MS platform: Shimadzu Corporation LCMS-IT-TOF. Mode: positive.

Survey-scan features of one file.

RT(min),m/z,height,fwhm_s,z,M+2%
23.02,132.530,1.5e5,8,-,-
23.02,132.038,3.7e4,8,-,-
23.04,152.043,5.3e4,15,-,-
23.05,185.114,1.2e5,9,-,-
23.10,74.056,9.7e4,8,-,-
23.10,184.984,8.7e4,9,-,-
23.10,115.084,5.2e4,25,-,-
23.12,158.965,2.1e5,10,-,-
23.17,112.014,1.8e5,6,-,-
23.19,173.080,6.8e4,7,-,-
23.22,157.079,3.0e4,14,-,-
23.22,105.161,2.0e4,7,-,-
23.24,132.002,1.8e5,21,-,-
23.24,190.954,1.3e5,14,-,-
23.29,105.272,3.2e4,10,-,-
23.30,95.058,6.6e4,32,-,-
23.32,136.047,6.5e4,7,-,-
23.37,95.055,1.2e5,10,-,-
23.39,173.080,6.5e4,14,-,-
23.39,81.042,4.5e4,15,-,-
23.42,153.048,2.0e4,8,-,-
23.45,132.531,1.3e5,10,-,-
23.47,188.954,1.9e5,5,-,-
23.47,74.094,3.0e4,10,-,-
23.49,148.992,7.8e4,32,-,-
23.49,139.986,3.5e4,11,-,-
23.52,185.111,1.2e5,16,-,-
23.52,133.037,3.0e4,13,-,-
23.52,170.090,2.7e4,8,-,-
23.60,132.003,1.9e5,12,-,-
23.60,95.055,1.0e5,10,-,-
23.62,123.076,2.9e4,6,-,-
23.62,146.069,2.9e4,6,-,-
23.65,171.147,4.3e4,21,-,-
23.65,170.090,2.0e4,8,-,-
23.69,74.058,1.0e5,29,-,-
23.72,105.410,2.4e4,87,-,-
23.74,114.062,4.5e4,39,-,-
23.74,103.061,3.0e4,10,-,-
23.74,105.161,2.0e4,17,-,-
23.75,185.116,1.1e5,27,-,-
23.75,81.042,8.4e4,5,-,-
23.79,107.966,8.1e4,6,-,-
23.85,190.957,2.1e5,8,-,-
23.85,145.985,4.0e4,6,-,-
23.89,123.082,4.2e4,13,-,-
23.92,132.003,2.0e5,12,-,-
23.94,132.531,1.9e5,28,-,-
23.94,190.952,1.7e5,5,-,-
23.94,173.079,1.1e5,6,-,-
23.94,115.084,5.7e4,6,-,-
23.99,112.016,1.5e5,5,-,-
23.99,95.058,9.5e4,8,-,-
23.99,139.987,4.2e4,21,-,-
24.00,136.042,1.6e5,18,-,-
24.00,173.074,6.2e4,8,-,-
24.00,153.048,2.4e4,9,-,-
24.04,132.038,2.3e4,6,-,-
24.05,74.057,1.2e5,7,-,-
24.07,190.957,2.2e5,11,-,-
24.09,183.008,3.4e4,12,-,-
24.09,105.156,2.3e4,10,-,-
24.10,95.055,9.2e4,7,-,-
24.12,132.001,1.9e5,15,-,-
24.14,152.048,5.4e4,12,-,-
24.14,81.042,5.2e4,10,-,-
24.20,157.085,4.7e4,13,-,-
24.20,105.161,1.7e4,16,-,-
24.22,132.033,3.9e4,13,-,-
24.25,74.094,5.0e4,5,-,-
24.27,190.954,1.7e5,18,-,-
24.27,123.080,8.2e4,4,-,-
24.27,148.992,5.1e4,13,-,-
24.27,145.980,3.3e4,7,-,-
24.30,95.057,1.1e5,9,-,-
24.34,115.084,3.4e4,4,-,-
24.37,153.048,5.4e4,11,-,-
24.40,185.117,7.5e4,9,-,-
24.42,132.532,2.0e5,5,-,-
24.42,81.042,4.2e4,7,-,-
24.42,133.037,2.4e4,9,-,-
24.42,129.987,2.4e4,7,-,-
24.44,148.998,2.7e4,6,-,-
24.47,185.112,1.5e5,11,-,-
24.47,170.090,2.7e4,10,-,-
24.49,115.088,3.7e4,7,-,-
24.52,114.068,5.8e4,8,-,-
24.52,173.080,4.2e4,31,-,-
24.52,145.254,1.7e4,5,-,-
24.55,145.986,4.3e4,7,-,-
24.55,124.084,3.0e4,5,-,-
24.59,107.963,1.8e5,3,-,-
24.64,140.994,4.4e4,5,-,-
24.65,131.745,1.2e5,6,-,-
24.65,114.013,1.2e5,5,-,-
24.65,92.036,1.1e5,4,-,-
24.65,125.984,6.0e4,7,-,-
24.67,81.040,1.5e5,6,-,-
24.67,83.514,1.1e5,4,-,-
24.67,74.528,4.5e4,8,-,-
24.69,122.749,1.2e5,7,-,-
24.69,122.795,5.5e4,6,-,-
24.69,128.056,4.5e4,7,-,-
24.70,174.996,1.6e5,7,-,-
24.70,100.524,1.3e5,10,-,-
24.70,70.506,1.1e5,11,-,-
24.70,97.990,1.0e5,6,-,-
24.70,123.544,8.9e4,6,-,-
24.70,81.746,3.0e4,5,-,-
24.72,70.509,1.1e5,7,-,-
24.74,124.541,1.0e5,9,-,-
24.75,131.027,2.0e5,7,-,-
24.75,145.036,1.5e5,6,-,-
24.75,83.266,1.2e5,13,-,-
24.75,168.000,7.4e4,9,-,-
24.75,83.396,4.9e4,11,-,-
24.79,113.046,6.3e4,12,-,-
24.80,179.015,1.7e5,7,-,-
24.80,136.037,6.3e4,8,-,-
24.82,89.679,1.8e5,14,-,-
24.82,155.994,1.3e5,6,-,-
24.82,161.494,4.0e4,6,-,-
24.82,83.428,2.0e4,12,-,-
24.87,89.853,1.4e5,11,-,-
24.87,119.770,1.0e5,24,-,-
24.87,197.010,7.6e4,5,-,-
24.87,135.987,4.7e4,14,-,-
24.87,181.987,4.7e4,9,-,-
24.87,109.255,4.0e4,19,-,-
24.89,110.955,1.4e5,6,-,-
24.89,155.987,1.4e5,9,-,-
24.89,110.881,2.7e4,17,-,-
24.90,98.008,1.4e5,12,-,-
24.90,89.612,1.1e5,19,-,-
24.90,129.534,8.5e4,7,-,-
24.90,137.536,8.1e4,26,-,-
24.90,99.236,2.7e4,20,-,-
24.92,98.506,7.5e4,17,-,-
24.92,110.755,7.3e4,19,-,-
24.92,119.934,3.4e4,23,-,-
24.92,110.674,2.1e4,10,-,-
24.94,119.723,7.7e4,20,-,-
24.95,68.990,1.6e5,22,-,-
24.95,108.511,5.2e4,4,-,-
24.97,113.961,1.7e5,9,-,-
24.97,133.031,1.3e5,17,-,-
24.97,183.985,1.2e5,14,-,-
24.97,167.996,1.2e5,7,-,-
24.99,99.190,4.4e4,25,-,-
24.99,64.013,2.1e4,11,-,-
25.00,99.507,1.4e5,15,-,-
25.00,180.013,1.3e5,7,-,-
25.00,152.996,1.3e5,16,-,-
25.00,108.507,9.0e4,8,-,-
25.00,119.649,2.7e4,10,-,-
25.00,83.428,1.8e4,7,-,-
25.02,129.023,1.7e5,10,-,-
25.02,154.539,3.7e4,15,-,-
25.04,104.035,8.7e4,12,-,-
25.04,154.482,8.2e4,10,-,-
25.05,174.998,1.2e5,7,-,-
25.05,133.531,6.1e4,5,-,-
25.05,188.508,4.0e4,9,-,-
25.09,144.983,2.1e5,4,-,-
25.09,197.014,1.1e5,10,-,-
25.09,156.992,5.8e4,8,-,-
25.09,162.045,4.7e4,10,-,-
25.10,133.036,1.3e5,7,-,-
25.10,193.502,4.2e4,11,-,-
25.10,102.293,3.9e4,55,-,-
25.14,188.063,2.7e4,12,-,-
25.15,184.985,1.6e5,41,-,-
25.15,129.026,1.5e5,10,-,-
25.15,83.225,7.0e4,54,-,-
25.17,179.506,7.8e4,14,-,-
25.17,100.108,5.0e4,15,-,-
25.17,120.518,4.0e4,15,-,-
25.17,196.545,3.7e4,13,-,-
25.17,68.993,3.7e4,13,-,-
25.17,141.557,3.0e4,10,-,-
25.19,145.040,2.2e5,12,-,-
25.19,180.995,1.7e5,6,-,-
25.19,103.062,1.5e5,6,-,-
25.19,153.062,1.4e5,11,-,-
25.20,108.507,5.6e4,10,-,-
25.24,169.975,2.2e5,8,-,-
25.24,114.551,4.7e4,15,-,-
25.24,100.072,3.9e4,25,-,-
25.25,103.065,1.9e5,5,-,-
25.25,102.253,7.0e4,59,-,-
25.25,119.719,3.0e4,10,-,-
25.25,158.081,2.4e4,11,-,-
25.27,190.998,1.0e5,13,-,-
25.27,121.535,3.7e4,9,-,-
25.29,161.081,5.3e4,7,-,-
25.29,98.007,4.6e4,7,-,-
25.29,104.546,4.3e4,5,-,-
25.30,172.991,6.0e4,22,-,-
25.30,70.507,5.5e4,8,-,-
25.30,116.103,3.4e4,15,-,-
25.32,95.038,1.1e5,17,-,-
25.32,128.036,1.1e5,10,-,-
25.32,121.484,2.4e4,7,-,-
25.34,160.964,3.9e4,8,-,-
25.35,120.522,9.2e4,23,-,-
25.35,98.511,5.0e4,12,-,-
25.35,126.050,4.0e4,12,-,-
25.37,115.039,1.2e5,7,-,-
25.37,131.069,1.0e5,11,-,-
25.37,157.079,7.1e4,7,-,-
25.37,120.073,6.7e4,8,-,-
25.39,113.050,1.2e5,7,-,-
25.39,160.095,8.6e4,6,-,-
25.39,88.504,8.1e4,9,-,-
25.40,157.085,3.8e4,22,-,-
25.42,185.111,8.4e4,8,-,-
25.42,172.096,8.1e4,8,-,-
25.42,83.396,1.8e4,10,-,-
25.45,113.960,1.5e5,11,-,-
25.45,164.045,1.1e5,10,-,-
25.45,158.081,4.1e4,8,-,-
25.45,196.545,3.7e4,12,-,-
25.47,151.034,9.1e4,9,-,-
25.47,183.988,7.0e4,21,-,-
25.47,152.134,3.1e4,13,-,-
25.49,120.076,1.2e5,7,-,-
25.49,125.985,4.0e4,4,-,-
25.50,137.042,1.4e5,6,-,-
25.50,180.990,1.2e5,5,-,-
25.50,186.016,9.3e4,21,-,-
25.50,130.081,8.4e4,9,-,-
25.50,73.528,7.6e4,8,-,-
25.50,162.051,7.5e4,8,-,-
25.54,115.072,1.7e5,42,-,-
25.54,130.539,1.6e5,7,-,-
25.54,101.058,4.0e4,14,-,-
25.54,74.059,2.6e4,10,-,-
25.55,151.038,1.4e5,8,-,-
25.55,144.989,6.9e4,9,-,-
25.55,108.954,6.6e4,8,-,-
25.55,90.940,2.7e4,15,-,-
25.57,164.038,5.0e4,8,-,-
25.57,124.052,2.9e4,8,-,-
25.59,121.479,1.4e5,5,-,-
25.59,131.972,9.0e4,21,-,-
25.59,121.527,5.1e4,9,-,-
25.59,116.103,3.9e4,13,-,-
25.59,111.771,3.0e4,59,-,-
25.62,181.993,3.4e4,7,-,-
25.64,115.042,1.6e5,20,-,-
25.64,171.147,4.0e4,10,-,-
25.65,190.992,1.0e5,7,-,-
25.65,82.018,7.6e4,6,-,-
25.65,136.027,5.6e4,9,-,-
25.65,184.167,3.0e4,12,-,-
25.67,141.958,1.3e5,13,-,-
25.67,132.531,8.6e4,13,-,-
25.67,188.058,5.0e4,9,-,-
25.69,130.085,7.3e4,13,-,-
25.70,131.069,1.2e5,8,-,-
25.70,104.032,7.4e4,8,-,-
25.72,131.976,9.9e4,8,-,-
25.72,194.073,3.5e4,11,-,-
25.72,121.662,2.7e4,28,-,-
25.74,171.993,1.9e5,9,-,-
25.74,124.050,1.7e5,7,-,-
25.74,151.034,1.4e5,13,-,-
25.74,121.197,1.2e5,13,-,-
25.74,196.047,1.1e5,7,-,-
25.74,103.543,4.7e4,13,-,-
25.74,144.984,3.2e4,8,-,-
25.75,147.064,1.6e5,4,-,-
25.75,181.057,1.5e5,17,-,-
25.77,111.021,2.1e5,9,-,-
25.79,109.522,1.4e5,8,-,-
25.79,103.039,1.3e5,8,-,-
25.79,120.029,1.1e5,5,-,-
25.79,117.089,3.0e4,4,-,-
25.80,153.063,2.1e5,20,-,-
25.80,149.023,2.1e5,10,-,-
25.80,176.975,6.6e4,12,-,-
25.80,194.080,4.7e4,15,-,-
25.80,118.085,4.4e4,12,-,-
25.80,171.147,3.7e4,11,-,-
25.80,107.067,3.0e4,10,-,-
25.82,103.063,1.3e5,8,-,-
25.82,170.040,1.0e5,9,-,-
25.82,181.993,5.2e4,12,-,-
25.82,174.116,4.2e4,10,-,-
25.82,126.050,3.4e4,7,-,-
25.85,157.080,8.9e4,4,-,-
25.85,83.259,2.1e4,23,-,-
25.87,189.048,1.0e5,7,-,-
25.87,163.003,8.1e4,11,-,-
25.87,164.038,6.5e4,11,-,-
25.87,70.510,6.2e4,17,-,-
25.89,141.005,1.2e5,8,-,-
25.90,131.972,9.1e4,10,-,-
25.90,100.072,6.0e4,11,-,-
25.90,128.018,5.5e4,9,-,-
25.92,158.018,1.7e5,6,-,-
25.92,177.057,4.8e4,8,-,-
25.92,159.063,3.2e4,9,-,-
25.92,117.089,3.1e4,13,-,-
25.94,147.062,2.2e5,12,-,-
25.94,132.099,3.7e4,8,-,-
25.94,185.118,3.4e4,22,-,-
25.97,181.052,1.3e5,8,-,-
25.99,112.033,1.5e5,5,-,-
25.99,86.056,2.4e4,10,-,-
26.00,175.103,1.1e5,14,-,-
26.00,189.048,8.9e4,11,-,-
26.00,113.958,5.3e4,7,-,-
26.00,180.157,3.7e4,13,-,-
26.02,159.969,1.6e5,9,-,-
26.02,144.990,9.5e4,18,-,-
26.02,199.171,3.9e4,8,-,-
26.04,186.016,1.0e5,36,-,-
26.05,151.032,1.3e5,17,-,-
26.05,160.093,1.0e5,12,-,-
26.05,150.051,9.9e4,4,-,-
26.05,117.051,7.9e4,22,-,-
26.05,108.953,5.4e4,31,-,-
26.05,188.057,5.0e4,11,-,-
26.05,102.288,2.4e4,12,-,-
26.07,120.023,1.2e5,7,-,-
26.07,101.058,4.6e4,36,-,-
26.07,186.979,4.1e4,24,-,-
26.07,171.056,3.1e4,5,-,-
26.09,125.981,7.0e4,11,-,-
26.09,121.528,4.0e4,60,-,-
26.10,155.073,1.1e5,7,-,-
26.10,147.029,8.9e4,5,-,-
26.10,132.970,7.4e4,12,-,-
26.10,177.968,3.1e4,9,-,-
26.12,90.940,1.8e4,7,-,-
26.14,84.058,1.2e5,15,-,-
26.14,112.034,1.1e5,3,-,-
26.15,143.050,1.8e5,6,-,-
26.15,121.476,1.6e5,13,-,-
26.15,121.194,1.3e5,21,-,-
26.15,162.999,9.8e4,10,-,-
26.15,70.510,3.7e4,7,-,-
26.15,141.000,3.4e4,13,-,-
26.17,167.014,2.2e5,50,-,-
26.17,141.007,1.2e5,7,-,-
26.17,113.059,8.9e4,5,-,-
26.17,138.058,3.0e4,13,-,-
26.19,147.062,2.2e5,20,-,-
26.19,163.129,2.1e5,10,-,-
26.19,115.040,1.9e5,9,-,-
26.19,103.038,9.4e4,24,-,-
26.19,158.081,3.7e4,15,-,-
26.20,128.022,9.8e4,10,-,-
26.20,103.061,9.5e4,22,-,-
26.20,130.085,4.2e4,13,-,-
26.20,100.072,3.5e4,13,-,-
26.20,121.688,2.0e4,7,-,-
26.22,105.033,1.1e5,10,-,-
26.22,176.974,4.0e4,8,-,-
26.24,140.049,1.9e5,35,-,-
26.24,146.076,1.8e5,9,-,-
26.24,95.046,1.1e5,4,-,-
26.25,125.982,1.3e5,6,-,-
26.25,185.111,9.7e4,11,-,-
26.25,90.521,6.4e4,7,-,-
26.25,150.981,3.6e4,4,-,-
26.27,120.074,2.0e5,48,-,-
26.27,186.019,1.0e5,6,-,-
26.27,175.103,1.0e5,7,-,-
26.27,172.095,4.4e4,25,-,-
26.27,157.086,4.0e4,9,-,-
26.27,136.068,2.7e4,10,-,-
26.29,118.080,6.1e4,6,-,-
26.29,152.027,4.8e4,17,-,-
26.29,144.065,3.5e4,8,-,-
26.30,130.081,1.2e5,6,-,-
26.32,171.057,5.0e4,6,-,-
26.34,128.051,1.2e5,8,-,-
26.34,105.036,1.2e5,7,-,-
26.34,184.167,7.1e4,14,-,-
26.34,137.060,6.3e4,19,-,-
26.34,121.464,4.1e4,42,-,-
26.34,97.003,2.7e4,16,-,-
26.35,147.031,1.7e5,10,-,-
26.35,120.803,1.0e5,7,-,-
26.35,177.968,3.5e4,7,-,-
26.37,131.032,1.2e5,12,-,-
26.37,158.962,1.2e5,19,-,-
26.37,189.048,9.4e4,14,-,-
26.37,121.482,8.6e4,36,-,-
26.37,132.100,6.0e4,11,-,-
26.37,100.072,4.4e4,6,-,-
26.37,181.993,3.4e4,8,-,-
26.39,178.972,1.3e5,45,-,-
26.39,115.045,1.2e5,14,-,-
26.39,160.965,8.3e4,19,-,-
26.39,183.056,7.2e4,9,-,-
26.39,195.120,6.7e4,9,-,-
26.39,132.046,6.4e4,12,-,-
